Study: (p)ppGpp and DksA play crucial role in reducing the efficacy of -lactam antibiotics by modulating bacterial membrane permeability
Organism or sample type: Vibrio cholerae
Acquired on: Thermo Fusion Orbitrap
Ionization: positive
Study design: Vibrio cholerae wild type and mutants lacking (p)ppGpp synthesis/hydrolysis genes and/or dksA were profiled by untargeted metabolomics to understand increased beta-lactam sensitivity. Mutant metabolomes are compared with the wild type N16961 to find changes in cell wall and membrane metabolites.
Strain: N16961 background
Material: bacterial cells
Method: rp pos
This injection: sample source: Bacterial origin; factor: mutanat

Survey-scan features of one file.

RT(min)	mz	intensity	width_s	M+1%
1.34	251.070	1.9e4	11	-
1.34	350.058	1.7e4	23	-
1.34	371.036	1.6e4	14	-
1.34	286.090	7.3e3	7	-
1.34	236.077	6.2e3	9	-
1.34	421.322	6.2e3	30	-
1.34	159.969	6.2e3	204	-
1.34	121.017	5.5e3	7	-
1.37	145.134	1.9e4	12	-
1.37	365.049	1.5e4	25	-
1.37	104.053	1.5e4	7	-
1.37	141.091	1.1e4	25	-
1.37	119.070	4.8e3	53	-
1.37	306.243	3.6e3	32	-
1.40	168.066	1.5e4	11	-
1.40	207.080	1.1e4	9	-
1.40	99.092	7.1e3	11	-
1.40	166.053	6.9e3	9	-
1.40	237.184	4.4e3	18	-
1.40	129.066	4.4e3	97	-
1.40	191.179	3.4e3	16	-
1.43	220.082	3.6e4	14	20
1.43	680.110	3.0e4	30	29
1.43	85.029	1.4e4	14	-
1.43	232.997	1.3e4	9	-
1.43	702.092	8.3e3	32	-
1.43	193.008	7.5e3	9	-
1.43	223.160	5.0e3	58	-
1.43	193.121	4.7e3	71	-
1.46	372.106	3.2e4	39	-
1.46	727.123	1.7e4	11	-
1.46	250.048	5.8e3	9	-
1.46	141.055	5.0e3	27	-
1.46	70.065	4.6e3	158	-
1.46	278.183	4.2e3	12	-
1.46	96.044	4.2e3	18	-
1.46	749.105	4.2e3	11	-
1.46	550.050	4.0e3	7	-
1.46	178.964	3.7e3	34	-
1.46	247.961	3.4e3	7	-
1.49	215.016	9.7e3	5	-
1.49	408.029	8.6e3	14	-
1.49	295.118	6.1e3	12	-
1.49	225.207	6.0e3	25	-
1.49	207.211	5.8e3	20	-
1.49	362.985	5.5e3	71	-
1.52	124.052	2.0e4	11	-
1.52	158.126	3.6e3	21	-
1.52	589.045	3.4e3	25	-
1.52	617.197	3.0e3	25	-
1.55	169.159	1.4e4	197	-
1.55	86.105	6.6e3	136	-
1.55	172.141	5.1e3	21	-
1.55	237.184	4.6e3	35	-
1.55	267.132	4.4e3	7	-
1.55	464.130	4.2e3	32	-
1.58	205.118	1.9e4	12	-
1.58	127.039	1.5e4	12	-
1.58	82.073	1.4e4	418	-
1.58	261.037	1.3e4	9	-
1.58	265.253	7.5e3	191	-
1.58	126.055	6.1e3	356	-
1.58	165.127	5.9e3	186	-
1.58	285.243	4.8e3	11	-
1.58	113.023	3.9e3	19	-
1.58	107.951	3.4e3	19	-
1.61	210.061	2.8e4	11	-
1.61	143.107	2.8e4	151	-
1.61	205.071	2.7e4	11	-
1.61	129.018	2.0e4	12	-
1.61	240.108	1.7e4	7	-
1.61	187.060	1.5e4	11	-
1.61	276.987	1.5e4	11	-
1.61	97.065	1.4e4	415	-
1.61	147.029	1.1e4	12	-
1.61	175.024	1.1e4	11	-
1.61	236.998	1.0e4	12	-
1.61	262.998	8.6e3	11	-
1.61	151.148	8.0e3	190	-
1.61	291.951	7.8e3	11	-
1.61	195.123	7.2e3	115	-
1.61	277.265	7.2e3	35	-
1.61	437.090	6.1e3	7	-
1.61	146.081	5.2e3	204	-
1.61	118.050	5.0e3	9	-
1.61	256.160	4.9e3	9	-
1.61	230.990	4.8e3	7	-
1.61	307.034	4.7e3	11	-
1.61	469.099	4.5e3	14	-
1.61	107.001	4.2e3	41	-
1.61	126.100	3.5e3	21	-
1.64	148.976	3.6e4	57	-
1.64	275.135	2.4e4	14	-
1.64	141.091	9.8e3	16	-
1.64	183.101	9.8e3	25	-
1.64	139.003	7.9e3	11	-
1.64	193.034	7.2e3	9	-
1.64	157.013	7.1e3	9	-
1.64	229.155	7.1e3	14	-
1.64	165.139	6.0e3	73	-
1.64	155.070	5.3e3	51	-
1.64	407.043	4.8e3	7	-
1.64	289.237	4.5e3	14	-
1.64	187.097	4.2e3	44	-
1.64	229.180	4.0e3	12	-
1.64	138.055	3.8e3	21	-
1.64	189.164	3.4e3	19	-
1.64	136.076	3.3e3	28	-
1.67	133.086	3.1e4	356	-
1.67	135.117	2.7e4	425	-
1.67	381.102	1.3e4	7	-
1.67	159.113	1.2e4	23	-
1.67	234.097	8.0e3	28	-
1.67	431.068	5.1e3	60	-
1.67	219.211	4.3e3	21	-
1.70	247.129	2.1e4	12	-
1.70	175.002	1.9e4	11	-
1.70	143.143	1.9e4	181	-
1.70	130.965	1.6e4	19	-
1.70	433.279	1.1e4	7	-
1.70	74.068	4.9e3	69	-
1.70	227.164	3.8e3	28	-
1.73	138.043	1.2e4	11	-
1.73	183.101	8.4e3	7	-
1.73	114.055	7.9e3	46	-
1.73	201.185	4.7e3	43	-
1.76	390.111	1.7e4	174	-
1.76	129.053	8.6e3	21	-
1.76	344.091	8.4e3	12	-
1.76	203.107	5.1e3	48	-
1.76	203.164	4.6e3	32	-
1.79	463.131	1.5e4	362	-
1.79	246.117	6.6e3	14	-
1.79	310.260	6.0e3	44	-
1.79	89.107	5.2e3	7	-
1.79	404.127	5.0e3	28	-
1.79	332.280	4.6e3	58	-
1.79	242.220	4.2e3	48	-
1.79	104.071	4.0e3	16	-
1.79	267.196	3.9e3	16	-
1.79	252.189	3.4e3	12	-
1.79	131.951	2.8e3	14	-
1.82	163.062	3.1e4	12	-
1.82	152.032	2.8e4	11	-
1.82	164.948	7.7e3	120	-
1.82	139.139	4.0e3	41	-
1.85	88.076	3.2e4	129	-
1.85	290.135	1.1e4	11	-
1.85	133.101	1.1e4	117	-
1.85	183.102	9.0e3	16	-
1.85	357.067	8.7e3	154	-
1.85	246.145	5.7e3	9	-
1.85	175.148	4.9e3	149	-
1.85	146.938	4.4e3	28	-
1.85	116.017	4.4e3	16	-
1.85	118.050	3.9e3	18	-
1.85	250.201	3.8e3	32	-
1.87	162.058	1.3e4	7	-
1.87	184.058	1.3e4	11	-
1.87	181.122	7.0e3	147	-
1.87	248.968	6.1e3	43	-
1.87	313.274	6.1e3	60	-
1.87	223.160	5.5e3	19	-
1.87	191.179	5.2e3	19	-
1.87	225.184	5.1e3	50	-
1.87	179.179	4.7e3	71	-
1.87	520.139	4.3e3	21	-
1.87	236.209	4.2e3	14	-
1.87	206.198	3.7e3	28	-
1.87	188.128	3.6e3	9	-
1.87	286.282	3.3e3	21	-
1.87	124.120	3.2e3	9	-
1.87	142.939	2.8e3	9	-
1.90	217.216	3.1e4	241	-
1.90	449.113	1.8e4	401	27
1.90	167.055	1.2e4	181	-
1.90	125.133	8.7e3	205	-
1.90	167.972	7.1e3	138	-
1.90	281.248	6.5e3	97	-
1.90	128.107	5.9e3	71	-
1.90	199.133	5.6e3	50	-
1.90	179.107	5.3e3	51	-
1.90	375.101	5.3e3	96	-
1.90	455.407	4.4e3	21	-
1.90	161.970	4.1e3	30	-
1.93	141.127	2.8e4	319	-
1.93	193.159	2.7e4	229	-
1.93	157.159	1.7e4	191	-
1.93	85.065	1.6e4	220	-
1.93	185.190	1.3e4	193	-
1.93	171.174	1.2e4	154	-
1.93	141.091	1.2e4	21	-
1.93	166.072	9.0e3	7	-
1.93	110.105	6.9e3	221	-
1.93	664.117	5.6e3	16	-
1.93	107.967	4.7e3	14	-
1.93	147.014	3.9e3	37	-
1.93	272.267	3.9e3	27	-
1.96	148.976	3.2e4	12	-
1.96	299.062	2.3e4	184	-
1.96	198.985	1.2e4	53	-
1.96	227.938	9.8e3	39	-
1.96	93.070	9.0e3	209	-
1.96	93.013	6.2e3	28	-
1.96	184.969	5.5e3	46	-
1.96	172.141	4.8e3	27	-
1.96	97.008	4.2e3	30	-
1.96	175.111	3.4e3	12	-
1.96	405.125	3.4e3	16	-
1.96	234.952	3.1e3	14	-
1.99	161.012	7.7e3	44	-
2.02	266.042	3.7e4	9	-
2.02	270.014	2.1e4	11	-
2.02	277.180	2.0e4	395	-
2.02	130.965	1.7e4	28	-
2.02	171.102	8.1e3	140	-
2.02	291.996	6.5e3	7	-
2.02	117.055	4.6e3	21	-
2.02	302.172	3.9e3	7	-
2.02	229.180	3.0e3	11	-
2.05	200.176	1.5e4	11	-
2.05	170.081	1.4e4	11	-
2.05	354.058	1.1e4	16	-
2.05	239.237	6.8e3	143	-
2.05	169.086	5.6e3	197	-
2.05	223.160	5.6e3	9	-
2.05	131.107	5.2e3	103	-
2.05	361.208	4.9e3	7	-
2.05	206.102	4.8e3	51	-
2.05	83.049	4.2e3	128	-
2.05	113.964	3.5e3	30	-
2.08	151.075	1.4e4	188	-
2.08	139.050	1.0e4	12	-
2.08	374.103	9.6e3	35	-
2.08	556.138	9.4e3	9	-
2.08	190.071	8.5e3	11	-
2.08	91.039	8.4e3	181	-
2.08	285.191	7.8e3	57	-
2.08	300.061	6.1e3	143	-
2.08	307.191	5.5e3	105	-
2.08	218.220	4.2e3	34	-
2.08	392.288	3.9e3	18	-
2.08	301.059	3.5e3	19	-
2.11	421.322	7.1e3	138	-
2.11	165.164	6.8e3	179	-
2.11	184.144	5.9e3	16	-
2.11	237.185	5.5e3	28	-
2.14	298.082	2.3e4	202	-
2.14	212.053	1.2e4	11	-
2.14	203.139	1.0e4	9	-
2.14	213.221	9.3e3	122	-
2.14	243.232	5.5e3	41	-
2.17	174.991	2.8e4	11	-
2.17	221.024	1.9e4	11	-
2.17	249.977	1.8e4	11	-
2.17	187.009	1.7e4	11	-
2.17	277.041	1.2e4	7	-
2.17	179.013	1.0e4	7	-
2.17	239.034	9.2e3	7	-
2.17	188.116	9.1e3	12	-
2.17	156.981	8.0e3	9	-
2.17	208.930	7.0e3	9	-
2.17	193.002	6.3e3	9	-
2.17	203.081	6.2e3	14	-
2.17	405.207	6.0e3	7	-
2.17	389.162	5.7e3	9	-
2.17	163.148	5.5e3	255	-
2.17	430.981	5.3e3	7	-
2.20	297.040	3.8e4	7	-
2.20	307.983	3.3e4	7	-
2.20	218.959	3.1e4	11	-
2.20	321.998	3.1e4	9	-
2.20	281.025	2.6e4	9	-
2.20	293.045	2.5e4	7	-
2.20	207.008	2.4e4	11	-
2.20	119.034	2.2e4	7	-
2.20	377.057	1.6e4	7	-
2.20	220.997	1.5e4	11	-
2.20	73.029	1.4e4	11	-
2.20	415.016	1.4e4	7	-
2.20	235.961	1.2e4	9	-
2.20	303.007	1.1e4	9	-
2.20	229.216	1.0e4	179	-
2.20	225.221	8.7e3	190	-
2.20	372.984	8.6e3	9	-
2.20	289.972	7.6e3	7	-
2.20	75.081	7.4e3	82	-
2.20	205.019	7.3e3	11	-
2.20	128.115	6.1e3	174	-
2.20	281.012	5.8e3	7	-
2.20	151.975	4.0e3	32	-
2.20	251.237	3.9e3	64	-
2.23	206.048	2.9e4	11	-
2.23	296.989	1.3e4	11	-
2.23	203.184	1.3e4	14	-
2.23	286.090	1.3e4	7	-
2.23	401.027	9.4e3	7	-
2.23	373.190	8.7e3	11	-
2.23	436.998	8.1e3	7	-
2.23	171.026	5.6e3	9	-
2.23	188.997	4.6e3	7	-
2.23	163.039	3.8e3	35	-
2.26	256.990	7.6e3	12	-
2.26	283.213	5.1e3	12	-
2.26	100.112	4.5e3	73	-
2.26	465.128	3.2e3	46	-
2.29	225.060	2.2e4	191	-
2.29	348.070	1.8e4	23	-
2.29	463.146	1.6e4	94	-
2.29	237.221	1.2e4	521	-
2.29	281.051	1.1e4	87	-
2.29	223.160	6.1e3	28	-
2.29	464.131	4.8e3	28	-
2.29	297.279	4.2e3	64	-
2.29	142.131	3.8e3	51	-
2.29	280.097	3.7e3	28	-
2.29	609.093	3.2e3	14	-
2.32	199.206	1.3e4	120	-
2.32	71.049	1.1e4	285	-
2.32	284.267	7.5e3	511	-
2.32	106.004	5.9e3	30	-
2.32	203.164	3.3e3	18	-
2.35	278.573	2.7e4	12	25
2.35	113.096	2.7e4	223	-
2.35	136.953	1.3e4	113	-
2.35	77.060	1.1e4	67	-
2.35	149.045	1.0e4	104	-
2.35	173.154	9.0e3	195	-
2.35	79.054	8.9e3	232	-
2.35	90.948	8.4e3	117	-
2.35	122.068	8.1e3	184	-
2.35	269.161	7.4e3	9	-
2.35	193.122	6.6e3	67	-
2.35	146.938	5.6e3	76	-
2.35	234.097	4.1e3	12	-
2.35	96.089	3.8e3	19	-
2.38	148.976	3.8e4	25	-
2.38	118.943	2.6e4	113	-
2.38	249.185	1.8e4	167	20
2.38	106.992	1.2e4	89	-
2.38	149.096	8.6e3	190	-
2.38	209.190	8.2e3	509	-
2.38	449.122	6.7e3	73	-
2.38	302.172	5.5e3	48	-
2.38	107.001	5.0e3	53	-
2.38	139.139	4.6e3	23	-
2.38	236.209	3.7e3	34	-
2.41	145.122	2.3e4	168	-
2.41	285.279	1.5e4	135	26
2.41	152.997	1.1e4	66	-
2.41	277.265	8.2e3	39	-
2.41	201.185	5.3e3	99	-
2.41	74.068	5.3e3	58	-
2.41	189.001	5.2e3	90	-
2.41	133.035	4.0e3	21	-
2.41	112.084	3.9e3	21	-
2.41	206.198	3.8e3	27	-
2.41	151.009	3.0e3	14	-
2.44	71.086	3.8e4	323	-
2.44	120.981	2.3e4	96	-
2.44	320.316	2.1e4	223	-
2.44	267.059	1.6e4	11	-
2.44	227.237	1.2e4	172	-
2.44	84.081	5.9e3	135	-
2.44	113.023	4.7e3	41	-
2.44	285.242	4.3e3	37	-
2.47	141.164	2.8e4	404	-
2.47	277.249	8.6e3	140	-
2.47	594.159	4.1e3	21	-
2.47	139.039	4.0e3	32	-
2.47	237.184	3.8e3	16	-
2.47	272.267	3.7e3	23	-
2.47	203.143	3.6e3	14	-
2.49	101.096	2.5e4	195	-
2.49	75.044	2.4e4	202	-
2.49	113.035	2.1e4	16	-
2.49	245.077	9.3e3	12	-
2.49	107.049	8.3e3	131	-
2.49	163.940	6.8e3	64	-
2.49	137.060	6.5e3	136	-
2.49	255.196	4.2e3	30	-
2.49	172.141	4.2e3	23	-
2.49	122.089	4.1e3	12	-
2.49	362.139	3.4e3	21	-
2.49	442.301	2.8e3	21	-
2.52	391.109	1.5e4	175	23
2.52	123.044	8.1e3	16	-
2.52	163.018	7.6e3	103	-
2.52	183.101	7.2e3	14	-
2.52	254.150	6.7e3	7	-
2.52	258.251	5.7e3	126	-
2.52	373.081	5.6e3	96	-
2.52	278.183	4.8e3	112	-
2.52	316.133	3.6e3	14	-
2.52	81.045	3.6e3	25	-
2.52	535.188	3.3e3	16	-
2.55	149.961	2.9e4	165	-
2.55	177.956	1.9e4	138	-
2.55	156.146	7.0e3	273	-
2.55	115.039	6.1e3	19	-
